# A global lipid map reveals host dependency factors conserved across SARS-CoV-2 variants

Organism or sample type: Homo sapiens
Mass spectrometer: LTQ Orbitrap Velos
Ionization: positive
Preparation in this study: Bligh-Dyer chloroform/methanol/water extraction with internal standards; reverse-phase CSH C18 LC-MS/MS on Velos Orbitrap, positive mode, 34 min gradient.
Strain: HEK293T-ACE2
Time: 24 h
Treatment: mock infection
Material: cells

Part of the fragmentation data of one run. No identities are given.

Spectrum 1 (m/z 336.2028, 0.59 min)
MZ=97.0664 int=20
MZ=99.1186 int=8
MZ=115.1286 int=7
MZ=122.1121 int=6
MZ=123.0557 int=17
MZ=137.1042 int=7
MZ=151.1750 int=7
MZ=164.1375 int=8
MZ=165.1047 int=6
MZ=166.0245 int=9
MZ=204.2233 int=9
MZ=209.1818 int=10
MZ=222.1895 int=7
MZ=236.0840 int=8
MZ=248.1922 int=7
MZ=261.1306 int=7
MZ=262.1672 int=7
MZ=269.1881 int=9
MZ=273.2192 int=13
MZ=276.1999 int=32
MZ=277.1884 int=14
MZ=278.2326 int=19
MZ=290.3187 int=6
MZ=294.2316 int=8
MZ=300.2462 int=30
MZ=301.1553 int=11
MZ=318.1561 int=100
MZ=319.1575 int=29

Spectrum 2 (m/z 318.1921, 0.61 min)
MZ=97.1215 int=11
MZ=99.0882 int=16
MZ=122.9829 int=18
MZ=126.8889 int=8
MZ=154.9900 int=9
MZ=157.0776 int=13
MZ=161.8744 int=7
MZ=169.1662 int=14
MZ=171.2188 int=7
MZ=178.1436 int=8
MZ=195.1706 int=10
MZ=206.1799 int=7
MZ=208.0753 int=7
MZ=213.1479 int=6
MZ=227.0703 int=7
MZ=231.1045 int=7
MZ=237.1607 int=6
MZ=243.2675 int=10
MZ=244.2896 int=7
MZ=255.1273 int=20
MZ=258.2644 int=8
MZ=260.2681 int=23
MZ=272.3102 int=6
MZ=273.1775 int=16
MZ=282.2667 int=10
MZ=283.1669 int=21
MZ=300.2475 int=100
MZ=301.1772 int=98

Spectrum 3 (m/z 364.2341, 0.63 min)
MZ=101.1142 int=7
MZ=109.1352 int=8
MZ=115.0936 int=15
MZ=123.0863 int=17
MZ=169.0914 int=8
MZ=192.1100 int=5
MZ=208.2384 int=5
MZ=234.1857 int=6
MZ=248.1920 int=7
MZ=251.1881 int=16
MZ=263.1609 int=5
MZ=265.1668 int=6
MZ=276.2022 int=12
MZ=283.1944 int=6
MZ=290.2681 int=7
MZ=298.8365 int=5
MZ=301.2123 int=8
MZ=304.2622 int=10
MZ=305.6763 int=5
MZ=306.3736 int=15
MZ=318.2401 int=9
MZ=321.3252 int=5
MZ=322.2389 int=5
MZ=328.3452 int=10
MZ=336.3142 int=7
MZ=345.3931 int=23
MZ=346.2306 int=100
MZ=347.1308 int=14

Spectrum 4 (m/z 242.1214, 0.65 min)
MZ=115.1255 int=5
MZ=125.0828 int=5
MZ=128.1227 int=7
MZ=142.1339 int=33
MZ=154.1188 int=9
MZ=156.8538 int=6
MZ=169.1036 int=8
MZ=170.0992 int=11
MZ=180.0982 int=6
MZ=182.1740 int=23
MZ=184.1524 int=7
MZ=196.1225 int=15
MZ=200.1548 int=25
MZ=200.9760 int=4
MZ=207.2202 int=10
MZ=210.8492 int=4
MZ=214.1772 int=5
MZ=224.1613 int=100
MZ=225.1831 int=34

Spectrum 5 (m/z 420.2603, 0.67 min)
MZ=95.1111 int=6
MZ=97.1167 int=8
MZ=109.0994 int=7
MZ=123.1369 int=10
MZ=139.1043 int=7
MZ=143.0482 int=6
MZ=171.1521 int=12
MZ=215.1845 int=6
MZ=250.0898 int=6
MZ=288.1137 int=9
MZ=290.2134 int=12
MZ=307.2546 int=6
MZ=332.2480 int=10
MZ=333.2912 int=10
MZ=346.2770 int=7
MZ=357.2370 int=12
MZ=358.7783 int=9
MZ=360.1941 int=18
MZ=361.2117 int=17
MZ=362.6528 int=8
MZ=375.2765 int=13
MZ=376.1985 int=11
MZ=384.3753 int=15
MZ=385.2351 int=6
MZ=401.3478 int=18
MZ=402.2765 int=100
MZ=403.2704 int=52
MZ=411.8457 int=7

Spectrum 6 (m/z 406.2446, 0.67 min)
MZ=97.0570 int=4
MZ=109.0976 int=12
MZ=113.0616 int=6
MZ=115.0722 int=6
MZ=123.0721 int=6
MZ=125.0630 int=7
MZ=127.0412 int=4
MZ=139.0716 int=6
MZ=183.1244 int=4
MZ=193.2133 int=5
MZ=276.1707 int=5
MZ=290.3001 int=4
MZ=293.1229 int=7
MZ=325.2442 int=8
MZ=332.2266 int=6
MZ=343.2026 int=7
MZ=344.4062 int=8
MZ=346.1755 int=18
MZ=347.1470 int=12
MZ=348.1445 int=14
MZ=349.2158 int=7
MZ=361.1855 int=12
MZ=370.3424 int=7
MZ=371.2247 int=6
MZ=378.3340 int=6
MZ=387.2272 int=10
MZ=388.2218 int=100
MZ=389.2151 int=20

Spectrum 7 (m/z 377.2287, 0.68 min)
MZ=109.1071 int=4
MZ=123.0867 int=9
MZ=137.0410 int=11
MZ=139.1599 int=4
MZ=149.1392 int=4
MZ=151.1722 int=5
MZ=191.2017 int=8
MZ=207.1060 int=7
MZ=209.1441 int=6
MZ=259.2191 int=4
MZ=265.1408 int=7
MZ=277.2934 int=4
MZ=279.2075 int=6
MZ=289.2282 int=19
MZ=303.2652 int=14
MZ=313.1599 int=4
MZ=314.2054 int=5
MZ=315.3526 int=4
MZ=317.2450 int=13
MZ=319.3135 int=8
MZ=331.1884 int=9
MZ=332.3081 int=10
MZ=341.2555 int=15
MZ=342.2780 int=5
MZ=359.3072 int=100

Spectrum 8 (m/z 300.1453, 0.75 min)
MZ=88.0423 int=6
MZ=98.0609 int=5
MZ=112.1141 int=11
MZ=124.9155 int=6
MZ=137.0904 int=8
MZ=138.1038 int=7
MZ=141.0829 int=5
MZ=168.1984 int=12
MZ=179.0595 int=7
MZ=181.1314 int=6
MZ=200.0410 int=9
MZ=210.1774 int=6
MZ=212.0235 int=7
MZ=222.1905 int=10
MZ=223.2479 int=7
MZ=225.1283 int=8
MZ=237.1740 int=13
MZ=239.1967 int=7
MZ=240.1398 int=26
MZ=241.0479 int=9
MZ=242.0883 int=18
MZ=253.1717 int=6
MZ=255.1382 int=36
MZ=258.1267 int=9
MZ=264.2802 int=5
MZ=272.3036 int=15
MZ=282.2567 int=100
MZ=283.1687 int=82

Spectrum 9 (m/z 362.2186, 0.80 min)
MZ=97.1107 int=21
MZ=99.0570 int=11
MZ=113.0745 int=11
MZ=123.0961 int=30
MZ=125.0680 int=13
MZ=141.0168 int=10
MZ=167.0634 int=10
MZ=169.1648 int=10
MZ=175.1345 int=10
MZ=214.9309 int=9
MZ=219.2217 int=13
MZ=232.1574 int=21
MZ=249.2159 int=8
MZ=255.0588 int=11
MZ=275.1619 int=12
MZ=285.1185 int=10
MZ=291.2044 int=11
MZ=299.0815 int=34
MZ=299.7198 int=10
MZ=302.2960 int=22
MZ=304.1960 int=20
MZ=316.3318 int=14
MZ=317.1809 int=18
MZ=326.3190 int=21
MZ=327.1584 int=24
MZ=334.6906 int=9
MZ=344.2313 int=100
MZ=345.1960 int=60

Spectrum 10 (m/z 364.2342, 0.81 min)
MZ=109.1428 int=8
MZ=111.0979 int=8
MZ=115.0698 int=16
MZ=122.9541 int=22
MZ=125.0962 int=11
MZ=149.1227 int=7
MZ=157.1037 int=9
MZ=169.1198 int=26
MZ=178.1042 int=7
MZ=220.1599 int=9
MZ=232.2255 int=6
MZ=233.1953 int=8
MZ=249.2633 int=6
MZ=251.0820 int=15
MZ=265.1771 int=8
MZ=276.1900 int=12
MZ=301.2372 int=16
MZ=303.3516 int=6
MZ=304.2556 int=24
MZ=305.0781 int=7
MZ=306.3093 int=7
MZ=318.2825 int=8
MZ=319.1538 int=6
MZ=328.3965 int=13
MZ=329.2848 int=7
MZ=345.3386 int=31
MZ=346.2781 int=100
MZ=347.2779 int=27

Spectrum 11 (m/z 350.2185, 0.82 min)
MZ=115.0936 int=10
MZ=133.1040 int=8
MZ=138.0918 int=5
MZ=143.0885 int=8
MZ=144.9134 int=4
MZ=167.8668 int=4
MZ=171.1205 int=100
MZ=218.1571 int=11
MZ=268.8932 int=9
MZ=290.1760 int=7
MZ=299.3327 int=4
MZ=332.1865 int=11
MZ=332.2246 int=13
MZ=332.2619 int=6

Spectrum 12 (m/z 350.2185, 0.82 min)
MZ=125.0324 int=5
MZ=144.1486 int=5
MZ=164.1376 int=7
MZ=171.1147 int=68
MZ=178.1378 int=7
MZ=196.1719 int=5
MZ=218.2179 int=45
MZ=222.1156 int=7
MZ=233.0186 int=5
MZ=236.2136 int=4
MZ=237.2509 int=5
MZ=251.1300 int=4
MZ=262.1364 int=5
MZ=276.2760 int=10
MZ=286.3119 int=6
MZ=290.1242 int=36
MZ=291.1046 int=5
MZ=292.1966 int=8
MZ=294.2953 int=4
MZ=304.2838 int=12
MZ=314.2438 int=11
MZ=322.3042 int=5
MZ=331.2575 int=6
MZ=332.2253 int=100
MZ=333.2315 int=31
MZ=340.7386 int=4

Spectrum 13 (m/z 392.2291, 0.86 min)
MZ=111.0647 int=7
MZ=113.1353 int=9
MZ=115.1211 int=6
MZ=123.1214 int=10
MZ=125.0418 int=8
MZ=149.0370 int=13
MZ=150.0414 int=9
MZ=164.2130 int=6
MZ=165.0856 int=5
MZ=169.1656 int=6
MZ=220.1543 int=6
MZ=235.2153 int=6
MZ=260.1780 int=9
MZ=264.1126 int=5
MZ=279.3039 int=8
MZ=280.2097 int=7
MZ=304.1669 int=13
MZ=313.3327 int=6
MZ=329.1699 int=7
MZ=330.2554 int=12
MZ=332.3009 int=20
MZ=333.2919 int=8
MZ=334.2753 int=15
MZ=347.2476 int=9
MZ=356.1948 int=16
MZ=357.1632 int=14
MZ=374.1702 int=100
MZ=375.2298 int=23

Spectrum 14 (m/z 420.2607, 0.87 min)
MZ=99.0388 int=7
MZ=109.0865 int=7
MZ=111.0791 int=7
MZ=123.0949 int=10
MZ=137.1156 int=8
MZ=141.1231 int=7
MZ=151.1051 int=8
MZ=253.0679 int=7
MZ=265.1382 int=8
MZ=290.2204 int=15
MZ=321.1146 int=9
MZ=331.3688 int=7
MZ=339.0405 int=9
MZ=341.2570 int=9
MZ=342.1574 int=10
MZ=343.0813 int=8
MZ=346.1751 int=14
MZ=357.2654 int=26
MZ=358.1965 int=7
MZ=360.1983 int=26
MZ=375.2269 int=13
MZ=377.2820 int=12
MZ=378.1802 int=7
MZ=384.2568 int=14
MZ=385.1885 int=8
MZ=401.2871 int=30
MZ=402.3005 int=100
MZ=403.1987 int=49

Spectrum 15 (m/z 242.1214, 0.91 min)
MZ=123.1043 int=6
MZ=124.9417 int=5
MZ=126.0046 int=8
MZ=128.0692 int=8
MZ=142.0589 int=25
MZ=144.0403 int=4
MZ=150.1186 int=5
MZ=165.1845 int=4
MZ=168.0944 int=5
MZ=169.2016 int=11
MZ=182.2005 int=26
MZ=182.9910 int=6
MZ=184.0859 int=11
MZ=185.0797 int=10
MZ=192.0951 int=4
MZ=197.1577 int=7
MZ=200.0715 int=14
MZ=206.1509 int=12
MZ=207.1413 int=11
MZ=214.1753 int=6
MZ=224.0952 int=100
MZ=225.0952 int=42

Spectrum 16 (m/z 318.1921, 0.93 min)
MZ=97.0714 int=16
MZ=99.0816 int=14
MZ=101.1225 int=5
MZ=113.1090 int=8
MZ=123.0429 int=13
MZ=129.0636 int=7
MZ=137.1232 int=6
MZ=147.1319 int=5
MZ=149.0861 int=6
MZ=156.1626 int=5
MZ=157.1136 int=14
MZ=179.1853 int=5
MZ=181.1214 int=5
MZ=185.1124 int=7
MZ=195.1114 int=4
MZ=227.0517 int=5
MZ=237.2538 int=4
MZ=241.1571 int=9
MZ=255.2115 int=9
MZ=258.2010 int=20
MZ=259.3074 int=9
MZ=260.1544 int=13
MZ=273.2437 int=8
MZ=282.1127 int=5
MZ=283.2076 int=13
MZ=290.3073 int=5
MZ=300.2031 int=72
MZ=301.1347 int=100

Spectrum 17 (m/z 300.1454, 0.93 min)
MZ=94.0961 int=7
MZ=98.0302 int=6
MZ=109.1290 int=6
MZ=110.9069 int=5
MZ=114.0998 int=9
MZ=123.0976 int=16
MZ=127.8670 int=9
MZ=155.1109 int=5
MZ=180.1462 int=6
MZ=181.0583 int=6
MZ=184.1340 int=7
MZ=212.2628 int=17
MZ=223.0744 int=7
MZ=224.2466 int=11
MZ=236.1447 int=9
MZ=239.9944 int=14
MZ=241.0777 int=6
MZ=242.1418 int=15
MZ=243.2375 int=12
MZ=254.9431 int=69
MZ=257.0838 int=5
MZ=258.0880 int=9
MZ=264.0883 int=9
MZ=265.0894 int=13
MZ=268.0981 int=13
MZ=272.2270 int=6
MZ=282.1757 int=100
MZ=283.1187 int=88

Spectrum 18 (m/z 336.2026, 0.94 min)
MZ=101.1061 int=7
MZ=115.1160 int=10
MZ=123.0631 int=19
MZ=155.1338 int=5
MZ=164.1527 int=8
MZ=169.1964 int=8
MZ=173.1353 int=5
MZ=179.0356 int=14
MZ=182.1439 int=6
MZ=197.1875 int=5
MZ=201.1768 int=8
MZ=209.1798 int=8
MZ=218.1851 int=6
MZ=222.2491 int=6
MZ=232.1239 int=5
MZ=246.0727 int=5
MZ=248.2250 int=8
MZ=258.2870 int=7
MZ=274.2807 int=5
MZ=276.2184 int=17
MZ=277.2758 int=10
MZ=291.2844 int=9
MZ=292.2906 int=8
MZ=294.2940 int=8
MZ=301.2667 int=8
MZ=308.2469 int=6
MZ=318.2458 int=100
MZ=319.2228 int=27

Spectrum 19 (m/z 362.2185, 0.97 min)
MZ=109.0212 int=8
MZ=111.0085 int=9
MZ=113.1163 int=16
MZ=115.1556 int=9
MZ=183.1685 int=8
MZ=187.0937 int=8
MZ=191.2072 int=14
MZ=193.2306 int=5
MZ=232.0938 int=10
MZ=269.2472 int=6
MZ=274.2612 int=5
MZ=281.2814 int=14
MZ=285.0889 int=7
MZ=287.3512 int=5
MZ=297.0687 int=5
MZ=298.2623 int=5
MZ=299.2552 int=29
MZ=302.2896 int=16
MZ=303.2712 int=5
MZ=316.3569 int=9
MZ=317.1942 int=28
MZ=318.1820 int=7
MZ=326.2654 int=20
MZ=327.1497 int=9
MZ=334.2216 int=14
MZ=343.2121 int=35
MZ=344.2639 int=100
MZ=345.2452 int=47

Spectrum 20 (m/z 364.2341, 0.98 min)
MZ=101.1236 int=10
MZ=113.0279 int=7
MZ=115.1227 int=9
MZ=123.0682 int=13
MZ=125.1271 int=10
MZ=135.0452 int=7
MZ=139.0814 int=8
MZ=151.0260 int=6
MZ=157.0684 int=6
MZ=169.1158 int=21
MZ=194.1631 int=7
MZ=234.0991 int=18
MZ=251.0989 int=15
MZ=264.2704 int=9
MZ=265.1722 int=6
MZ=276.2312 int=7
MZ=290.0383 int=6
MZ=301.0760 int=16
MZ=304.1917 int=24
MZ=305.0552 int=9
MZ=318.2647 int=7
MZ=319.1613 int=7
MZ=320.1646 int=10
MZ=322.2242 int=6
MZ=328.3956 int=11
MZ=345.4234 int=26
MZ=346.2325 int=100
MZ=347.1540 int=33

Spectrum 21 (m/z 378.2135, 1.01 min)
MZ=97.1350 int=7
MZ=111.1199 int=13
MZ=115.0700 int=15
MZ=123.0145 int=18
MZ=137.0337 int=7
MZ=139.1359 int=11
MZ=141.1626 int=12
MZ=156.9860 int=6
MZ=169.0646 int=10
MZ=178.1169 int=6
MZ=183.1015 int=8
MZ=192.1624 int=6
MZ=248.0659 int=8
MZ=265.2383 int=16
MZ=275.0181 int=16
MZ=278.1899 int=6
MZ=286.3419 int=6
MZ=314.1174 int=6
MZ=315.2927 int=10
MZ=318.2075 int=33
MZ=319.2128 int=8
MZ=320.3350 int=18
MZ=333.3420 int=11
MZ=334.2458 int=9
MZ=336.3743 int=7
MZ=342.2155 int=7
MZ=360.2141 int=100
MZ=361.2318 int=31

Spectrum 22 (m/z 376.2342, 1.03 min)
MZ=99.0431 int=13
MZ=111.0835 int=9
MZ=115.1279 int=8
MZ=123.0857 int=6
MZ=141.1313 int=5
MZ=169.0475 int=21
MZ=179.1661 int=5
MZ=183.2200 int=10
MZ=218.2432 int=5
MZ=223.2457 int=5
MZ=239.0871 int=8
MZ=246.2307 int=13
MZ=254.8997 int=5
MZ=272.2591 int=6
MZ=287.3021 int=6
MZ=293.0584 int=8
MZ=295.0186 int=5
MZ=313.2432 int=33
MZ=318.2708 int=5
MZ=325.2017 int=7
MZ=331.2401 int=31
MZ=332.1900 int=9
MZ=340.2201 int=5
MZ=341.1933 int=5
MZ=348.2973 int=7
MZ=358.2511 int=100
MZ=359.2633 int=25
MZ=364.9020 int=8

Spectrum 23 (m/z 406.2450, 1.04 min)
MZ=99.0927 int=6
MZ=109.1478 int=8
MZ=123.1229 int=13
MZ=125.0368 int=6
MZ=141.1474 int=4
MZ=169.1804 int=4
MZ=187.1390 int=4
MZ=194.9615 int=5
MZ=251.1160 int=5
MZ=275.2067 int=8
MZ=276.1538 int=12
MZ=292.3642 int=6
MZ=318.3070 int=8
MZ=325.0722 int=5
MZ=343.3107 int=11
MZ=346.1899 int=16
MZ=348.3305 int=9
MZ=355.1784 int=4
MZ=360.2297 int=7
MZ=361.2290 int=8
MZ=362.4195 int=8
MZ=378.3562 int=4
MZ=388.1791 int=100
MZ=389.2721 int=33

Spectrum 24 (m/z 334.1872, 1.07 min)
MZ=97.0838 int=17
MZ=99.1365 int=7
MZ=101.0400 int=20
MZ=111.0766 int=8
MZ=113.0461 int=31
MZ=115.0750 int=17
MZ=125.0879 int=6
MZ=141.1194 int=7
MZ=149.0758 int=12
MZ=167.1217 int=7
MZ=169.0237 int=14
MZ=171.0601 int=27
MZ=180.1173 int=11
MZ=187.0603 int=7
MZ=229.1609 int=7
MZ=236.0637 int=7
MZ=259.1792 int=9
MZ=260.1790 int=8
MZ=263.1529 int=10
MZ=274.2729 int=16
MZ=276.1894 int=12
MZ=285.0565 int=7
MZ=288.2475 int=8
MZ=289.0883 int=17
MZ=298.2171 int=9
MZ=315.0586 int=7
MZ=316.2003 int=100
MZ=317.2001 int=51

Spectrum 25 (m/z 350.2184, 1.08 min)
MZ=109.1014 int=5
MZ=115.0940 int=10
MZ=123.0806 int=4
MZ=133.1045 int=13
MZ=135.0835 int=7
MZ=143.0888 int=12
MZ=171.1206 int=100
MZ=218.1564 int=9
MZ=332.1503 int=4
MZ=332.1865 int=5
MZ=332.2239 int=10

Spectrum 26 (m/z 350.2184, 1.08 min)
MZ=111.1291 int=4
MZ=115.0768 int=5
MZ=143.1297 int=5
MZ=144.1569 int=6
MZ=155.0990 int=4
MZ=164.1761 int=8
MZ=171.0730 int=77
MZ=192.1762 int=5
MZ=196.1326 int=12
MZ=218.1668 int=53
MZ=251.2078 int=4
MZ=262.2458 int=8
MZ=276.1027 int=5
MZ=290.1275 int=21
MZ=292.1610 int=6
MZ=304.2650 int=7
MZ=305.2143 int=5
MZ=306.2038 int=9
MZ=308.1717 int=6
MZ=314.1586 int=8
MZ=315.1647 int=8
MZ=316.3137 int=5
MZ=320.3078 int=4
MZ=332.2100 int=100
MZ=333.1717 int=19

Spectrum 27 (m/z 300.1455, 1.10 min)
MZ=100.0974 int=10
MZ=114.1522 int=12
MZ=140.0972 int=8
MZ=153.1218 int=6
MZ=154.1702 int=8
MZ=166.1986 int=6
MZ=176.1261 int=7
MZ=186.1241 int=9
MZ=194.0494 int=6
MZ=205.0478 int=6
MZ=210.2575 int=6
MZ=212.2114 int=14
MZ=215.0259 int=7
MZ=226.1313 int=14
MZ=230.1419 int=6
MZ=236.1003 int=7
MZ=237.1179 int=16
MZ=239.1661 int=5
MZ=240.2616 int=21
MZ=241.0418 int=10
MZ=243.3084 int=5
MZ=254.0253 int=13
MZ=255.1504 int=33
MZ=258.3214 int=8
MZ=264.2296 int=24
MZ=268.1885 int=10
MZ=282.1274 int=93
MZ=283.1058 int=100

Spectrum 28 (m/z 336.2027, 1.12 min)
MZ=99.1210 int=5
MZ=101.1259 int=7
MZ=115.1307 int=6
MZ=121.1420 int=5
MZ=123.1348 int=15
MZ=136.9776 int=8
MZ=164.1318 int=6
MZ=179.1043 int=7
MZ=180.1362 int=7
MZ=197.1995 int=5
MZ=204.2422 int=7
MZ=222.1432 int=7
MZ=237.0998 int=5
MZ=251.1242 int=6
MZ=258.1826 int=10
MZ=264.2041 int=5
MZ=273.1676 int=7
MZ=276.2236 int=11
MZ=277.2078 int=5
MZ=278.2475 int=10
MZ=279.1830 int=7
MZ=290.1944 int=9
MZ=292.2799 int=10
MZ=294.2831 int=6
MZ=300.3268 int=19
MZ=307.6880 int=7
MZ=318.2003 int=100
MZ=319.2642 int=24

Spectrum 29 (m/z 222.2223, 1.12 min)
MZ=139.9281 int=1
MZ=180.1021 int=1
MZ=180.1752 int=1
MZ=204.1027 int=1
MZ=204.1388 int=2
MZ=222.2224 int=100

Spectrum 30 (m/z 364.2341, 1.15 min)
MZ=97.1175 int=8
MZ=99.1338 int=7
MZ=109.1187 int=7
MZ=111.0014 int=4
MZ=115.1242 int=16
MZ=123.0845 int=20
MZ=137.1490 int=5
MZ=169.1032 int=10
MZ=180.1148 int=5
MZ=195.1847 int=5
MZ=201.0731 int=5
MZ=247.2393 int=5
MZ=251.1838 int=16
MZ=276.1998 int=7
MZ=277.2152 int=8
MZ=283.2221 int=5
MZ=290.2721 int=10
MZ=301.1854 int=8
MZ=304.2889 int=16
MZ=306.0296 int=5
MZ=307.1797 int=8
MZ=318.1931 int=5
MZ=320.1877 int=8
MZ=328.1702 int=10
MZ=335.8313 int=8
MZ=345.2947 int=17
MZ=346.2020 int=100
MZ=347.1441 int=28

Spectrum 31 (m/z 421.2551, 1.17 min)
MZ=123.0927 int=5
MZ=203.1157 int=5
MZ=277.1782 int=6
MZ=291.2317 int=4
MZ=305.2510 int=4
MZ=323.1541 int=4
MZ=333.2938 int=7
MZ=339.0129 int=4
MZ=347.3612 int=5
MZ=361.1400 int=17
MZ=363.1312 int=14
MZ=375.3170 int=9
MZ=377.1901 int=9
MZ=385.3690 int=11
MZ=403.2259 int=100
MZ=404.2842 int=7

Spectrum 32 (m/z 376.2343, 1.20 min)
MZ=99.1174 int=5
MZ=111.0309 int=5
MZ=113.1438 int=9
MZ=163.2108 int=5
MZ=169.0775 int=9
MZ=177.1350 int=5
MZ=195.1719 int=4
MZ=203.1466 int=5
MZ=222.1562 int=6
MZ=246.1564 int=8
MZ=249.1662 int=6
MZ=279.2613 int=4
MZ=288.2276 int=6
MZ=298.9412 int=7
MZ=302.3089 int=6
MZ=313.1069 int=12
MZ=316.2208 int=8
MZ=317.1448 int=5
MZ=318.3086 int=11
MZ=330.3226 int=11
MZ=331.1618 int=16
MZ=332.2198 int=6
MZ=334.3558 int=5
MZ=340.1502 int=12
MZ=341.3415 int=5
MZ=348.4287 int=7
MZ=358.2746 int=100
MZ=359.2348 int=19

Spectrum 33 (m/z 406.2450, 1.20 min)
MZ=97.0880 int=12
MZ=111.0857 int=9
MZ=123.1002 int=14
MZ=137.1071 int=9
MZ=141.0649 int=12
MZ=155.0633 int=16
MZ=165.1346 int=8
MZ=203.1788 int=13
MZ=219.0750 int=11
MZ=220.2150 int=9
MZ=275.9131 int=13
MZ=318.2566 int=16
MZ=331.3763 int=10
MZ=332.2535 int=10
MZ=334.2840 int=9
MZ=343.1834 int=17
MZ=344.3576 int=9
MZ=346.1015 int=33
MZ=347.0969 int=18
MZ=348.3040 int=19
MZ=349.1395 int=12
MZ=360.4088 int=14
MZ=361.2657 int=19
MZ=364.1648 int=11
MZ=371.2447 int=16
MZ=387.3885 int=28
MZ=388.2637 int=100
MZ=389.1759 int=45

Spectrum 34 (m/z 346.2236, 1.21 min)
MZ=97.0852 int=11
MZ=101.0277 int=7
MZ=123.1556 int=12
MZ=138.0871 int=9
MZ=147.1516 int=8
MZ=153.1674 int=7
MZ=164.2141 int=9
MZ=165.1717 int=14
MZ=169.0901 int=11
MZ=183.1141 int=16
MZ=191.9225 int=7
MZ=216.1582 int=10
MZ=249.2464 int=7
MZ=256.2041 int=7
MZ=262.2879 int=9
MZ=265.2284 int=11
MZ=269.3004 int=12
MZ=272.0980 int=7
MZ=283.2599 int=35
MZ=289.2390 int=7
MZ=298.2996 int=10
MZ=300.2712 int=16
MZ=301.2103 int=46
MZ=303.0572 int=10
MZ=304.1981 int=10
MZ=311.1237 int=30
MZ=328.2925 int=100
MZ=329.1959 int=63

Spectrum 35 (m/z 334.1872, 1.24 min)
MZ=97.0544 int=26
MZ=99.0154 int=17
MZ=111.1513 int=10
MZ=113.0943 int=29
MZ=115.1532 int=26
MZ=149.0949 int=21
MZ=163.1945 int=9
MZ=164.1393 int=11
MZ=167.1504 int=11
MZ=169.1214 int=19
MZ=171.1044 int=33
MZ=187.1200 int=8
MZ=217.1650 int=10
MZ=219.2156 int=8
MZ=220.1187 int=11
MZ=246.2859 int=12
MZ=257.2335 int=9
MZ=274.2191 int=25
MZ=276.2290 int=12
MZ=288.1489 int=12
MZ=289.1027 int=12
MZ=290.2322 int=18
MZ=298.2543 int=19
MZ=299.1615 int=15
MZ=300.2500 int=11
MZ=306.1732 int=10
MZ=316.1925 int=100
MZ=317.2047 int=25

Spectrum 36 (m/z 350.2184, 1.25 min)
MZ=94.9493 int=4
MZ=115.0935 int=7
MZ=117.0736 int=5
MZ=123.0801 int=8
MZ=133.1046 int=12
MZ=135.0829 int=7
MZ=143.0888 int=13
MZ=171.1205 int=100
MZ=332.1860 int=13
MZ=332.2227 int=6
MZ=332.2586 int=8

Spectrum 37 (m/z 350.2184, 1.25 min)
MZ=113.1401 int=5
MZ=115.0194 int=6
MZ=143.1542 int=4
MZ=152.0875 int=4
MZ=169.1322 int=5
MZ=171.1414 int=58
MZ=208.9880 int=4
MZ=218.0661 int=52
MZ=250.9409 int=5
MZ=276.3264 int=12
MZ=290.3002 int=16
MZ=291.2975 int=5
MZ=292.3519 int=12
MZ=305.1187 int=6
MZ=306.2482 int=4
MZ=313.3767 int=5
MZ=314.3214 int=5
MZ=331.3618 int=10
MZ=332.2798 int=100
MZ=333.2079 int=13

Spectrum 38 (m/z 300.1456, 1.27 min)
MZ=116.0848 int=6
MZ=123.0443 int=4
MZ=126.0441 int=4
MZ=152.0499 int=4
MZ=179.0947 int=4
MZ=185.1940 int=5
MZ=186.2352 int=9
MZ=207.8838 int=4
MZ=211.2362 int=18
MZ=212.0252 int=13
MZ=226.0779 int=8
MZ=235.9085 int=8
MZ=237.0263 int=5
MZ=238.2875 int=8
MZ=240.1173 int=15
MZ=241.2236 int=8
MZ=242.2519 int=6
MZ=254.9084 int=43
MZ=264.3197 int=13
MZ=265.2108 int=9
MZ=282.1703 int=100
MZ=283.1684 int=53

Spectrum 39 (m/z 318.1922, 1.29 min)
MZ=99.0630 int=16
MZ=113.0320 int=20
MZ=115.1141 int=7
MZ=123.1177 int=25
MZ=124.0189 int=7
MZ=127.0938 int=6
MZ=137.1557 int=15
MZ=157.0359 int=15
MZ=169.0659 int=8
MZ=187.0438 int=6
MZ=195.1936 int=13
MZ=209.2099 int=7
MZ=213.0929 int=6
MZ=222.2091 int=8
MZ=233.1048 int=8
MZ=241.0926 int=9
MZ=254.9862 int=13
MZ=256.1696 int=9
MZ=258.1175 int=31
MZ=271.9592 int=7
MZ=273.2467 int=9
MZ=274.2756 int=17
MZ=275.1629 int=8
MZ=276.2203 int=10
MZ=282.0914 int=7
MZ=283.0646 int=22
MZ=300.1551 int=100
MZ=301.0856 int=80

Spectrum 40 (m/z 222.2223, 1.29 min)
MZ=180.1028 int=1
MZ=180.1757 int=1
MZ=204.1382 int=1
MZ=222.2224 int=100

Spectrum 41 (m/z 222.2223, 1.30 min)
MZ=123.1117 int=11
MZ=126.0856 int=5
MZ=162.0055 int=5
MZ=163.1419 int=9
MZ=164.1888 int=12
MZ=165.1375 int=9
MZ=176.0546 int=5
MZ=180.9530 int=5
MZ=204.1316 int=100
MZ=205.1211 int=20

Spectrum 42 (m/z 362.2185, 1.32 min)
MZ=97.1055 int=14
MZ=101.0864 int=6
MZ=113.0886 int=9
MZ=123.0597 int=7
MZ=141.1026 int=5
MZ=151.1560 int=10
MZ=163.1717 int=5
MZ=173.2114 int=5
MZ=177.0406 int=10
MZ=178.2015 int=6
MZ=232.1536 int=9
MZ=249.1409 int=5
MZ=267.1935 int=5
MZ=273.2147 int=5
MZ=274.2746 int=8
MZ=281.1102 int=8
MZ=285.1513 int=6
MZ=299.3018 int=16
MZ=302.1920 int=10
MZ=303.3123 int=6
MZ=304.2309 int=5
MZ=316.3206 int=7
MZ=317.2603 int=14
MZ=319.3619 int=7
MZ=327.1801 int=10
MZ=343.3336 int=12
MZ=344.2332 int=100
MZ=345.3336 int=46

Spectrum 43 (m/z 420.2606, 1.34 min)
MZ=99.0882 int=11
MZ=123.0350 int=13
MZ=139.1050 int=9
MZ=157.1227 int=10
MZ=169.1705 int=9
MZ=171.0659 int=11
MZ=192.1881 int=7
MZ=230.2193 int=9
MZ=239.1245 int=9
MZ=265.2358 int=8
MZ=271.2024 int=7
MZ=277.2521 int=8
MZ=290.2780 int=7
MZ=332.3987 int=19
MZ=339.1312 int=8
MZ=346.2229 int=19
MZ=357.2815 int=21
MZ=360.3545 int=24
MZ=373.2925 int=9
MZ=375.2833 int=24
MZ=376.2924 int=11
MZ=377.2401 int=8
MZ=384.4117 int=9
MZ=385.4660 int=8
MZ=392.4020 int=7
MZ=401.3366 int=32
MZ=402.3034 int=100
MZ=403.2550 int=54

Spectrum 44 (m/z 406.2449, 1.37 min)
MZ=99.0034 int=6
MZ=109.0639 int=10
MZ=111.1077 int=4
MZ=123.0690 int=10
MZ=124.9512 int=12
MZ=137.0362 int=7
MZ=155.1007 int=5
MZ=220.1371 int=5
MZ=227.0815 int=5
MZ=236.1501 int=5
MZ=276.1764 int=12
MZ=318.2571 int=6
MZ=325.1424 int=7
MZ=328.3518 int=5
MZ=332.3166 int=6
MZ=343.1995 int=11
MZ=344.2486 int=4
MZ=346.1264 int=18
MZ=347.3181 int=12
MZ=349.1703 int=7
MZ=360.2467 int=11
MZ=361.1878 int=13
MZ=362.2934 int=8
MZ=370.4134 int=7
MZ=378.2118 int=5
MZ=387.3143 int=14
MZ=388.2624 int=100
MZ=389.2257 int=33

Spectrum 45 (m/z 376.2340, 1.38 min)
MZ=97.1111 int=11
MZ=99.1039 int=6
MZ=101.1025 int=5
MZ=109.0370 int=5
MZ=113.0968 int=9
MZ=123.0405 int=7
MZ=155.1469 int=10
MZ=169.1785 int=6
MZ=183.0938 int=5
MZ=203.1186 int=5
MZ=213.0607 int=4
MZ=222.2676 int=6
MZ=235.2153 int=6
MZ=236.1169 int=6
MZ=246.2100 int=4
MZ=272.2049 int=4
MZ=288.2249 int=9
MZ=297.2179 int=6
MZ=313.1577 int=23
MZ=316.3117 int=4
MZ=331.2198 int=19
MZ=332.2952 int=6
MZ=334.1442 int=6
MZ=340.3691 int=8
MZ=341.2466 int=7
MZ=358.2449 int=100
MZ=359.2130 int=24

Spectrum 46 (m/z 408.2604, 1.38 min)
MZ=99.0674 int=7
MZ=109.1345 int=7
MZ=111.1188 int=6
MZ=123.1114 int=10
MZ=169.0522 int=4
MZ=179.1446 int=5
MZ=187.1551 int=5
MZ=194.0865 int=4
MZ=209.2525 int=5
MZ=222.1890 int=4
MZ=236.2646 int=5
MZ=278.2112 int=8
MZ=295.2269 int=5
MZ=321.0397 int=7
MZ=345.3112 int=10
MZ=348.2639 int=15
MZ=349.2481 int=8
MZ=350.3551 int=9
MZ=361.2389 int=4
MZ=364.3513 int=5
MZ=371.8984 int=4
MZ=390.3025 int=100
MZ=391.3371 int=15

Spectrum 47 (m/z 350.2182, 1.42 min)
MZ=115.0937 int=11
MZ=123.0809 int=6
MZ=133.1044 int=10
MZ=135.0838 int=7
MZ=143.0888 int=12
MZ=171.1205 int=100
MZ=218.1576 int=11
MZ=332.1879 int=8
MZ=332.2271 int=7
MZ=332.2593 int=7

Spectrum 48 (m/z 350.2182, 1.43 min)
MZ=97.1342 int=6
MZ=111.1418 int=12
MZ=123.1123 int=7
MZ=127.1366 int=5
MZ=141.0988 int=5
MZ=143.0474 int=7
MZ=144.0898 int=6
MZ=164.1838 int=6
MZ=171.0432 int=84
MZ=206.1781 int=5
MZ=218.0971 int=75
MZ=233.1295 int=5
MZ=235.2531 int=5
MZ=236.2243 int=6
MZ=250.2697 int=5
MZ=276.2250 int=10
MZ=289.2825 int=12
MZ=290.2060 int=17
MZ=291.2927 int=8
MZ=292.2126 int=11
MZ=293.2542 int=7
MZ=304.3417 int=17
MZ=306.2518 int=7
MZ=314.3025 int=12
MZ=315.2783 int=6
MZ=322.3549 int=8
MZ=332.2837 int=100
MZ=333.1907 int=26

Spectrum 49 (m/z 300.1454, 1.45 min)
MZ=114.0488 int=4
MZ=123.0476 int=5
MZ=156.0737 int=4
MZ=181.1100 int=6
MZ=200.1631 int=6
MZ=212.0193 int=14
MZ=213.0954 int=6
MZ=226.1592 int=9
MZ=240.0792 int=11
MZ=254.2061 int=7
MZ=255.1282 int=34
MZ=258.1428 int=12
MZ=282.1272 int=100
MZ=283.2037 int=40

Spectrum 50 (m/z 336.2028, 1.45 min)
MZ=98.9919 int=14
MZ=122.0361 int=7
MZ=123.0757 int=20
MZ=137.0863 int=13
MZ=164.1490 int=9
MZ=169.1734 int=6
MZ=175.0730 int=7
MZ=179.2134 int=5
MZ=192.0625 int=5
MZ=201.1400 int=5
MZ=211.1883 int=5
MZ=222.1275 int=9
MZ=236.1616 int=6
MZ=247.0822 int=7
MZ=248.2850 int=12
MZ=255.1982 int=7
MZ=272.2489 int=5
MZ=276.1166 int=33
MZ=277.1924 int=5
MZ=278.1069 int=8
MZ=278.7827 int=12
MZ=285.1013 int=7
MZ=291.1880 int=6
MZ=294.2100 int=7
MZ=300.3076 int=14
MZ=301.2283 int=13
MZ=318.2587 int=100
MZ=319.3148 int=27

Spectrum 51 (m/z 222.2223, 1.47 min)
MZ=170.9259 int=1
MZ=180.1022 int=1
MZ=180.1751 int=1
MZ=204.1387 int=2
MZ=222.2222 int=100
